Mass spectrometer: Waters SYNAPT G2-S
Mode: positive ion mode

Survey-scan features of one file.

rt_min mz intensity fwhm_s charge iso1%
19.50 689.2028 1.4e3 47 - -
19.50 804.2277 1.3e3 92 - -
19.50 819.2380 1.3e3 59 - -
19.50 803.3400 1.2e3 160 - -
19.50 346.3089 9.1e2 171 - -
19.50 402.3552 8.9e2 71 - -
19.50 757.2371 8.8e2 34 - -
19.50 325.3274 8.6e2 218 - -
19.50 849.3825 7.7e2 50 - -
19.50 513.1327 6.8e2 50 - -
19.50 523.4701 6.0e2 42 - -
19.59 764.2869 1.1e3 55 - -
19.59 760.3042 1.1e3 43 - -
19.59 823.3623 7.8e2 21 - -
19.59 509.3561 6.9e2 50 - -
19.59 636.1066 6.3e2 26 - -
19.65 689.1884 1.5e3 80 - -
19.65 841.1656 1.4e3 50 - -
19.65 683.2033 1.4e3 38 - -
19.65 763.2232 9.9e2 38 - -
19.65 699.2067 7.1e2 80 - -
19.73 617.1270 1.1e3 47 - -
19.73 848.2522 8.2e2 38 - -
19.73 133.0634 7.5e2 126 - -
19.73 230.1508 7.5e2 42 - -
19.73 533.1400 7.2e2 142 - -
19.79 805.2566 8.9e2 42 - -
19.79 523.2993 8.4e2 67 - -
19.79 826.1405 8.4e2 200 - -
19.79 184.1695 7.6e2 147 - -
19.79 539.1717 6.3e2 42 - -
19.85 559.0898 1.6e3 154 - -
19.85 649.1234 9.7e2 51 - -
19.85 837.1837 9.3e2 47 - -
19.85 701.1663 8.9e2 42 - -
19.85 139.1230 7.6e2 248 - -
19.85 357.0731 7.5e2 47 - -
19.85 347.1794 6.9e2 42 - -
19.85 537.2088 6.6e2 42 - -
19.85 671.0512 6.2e2 93 - -
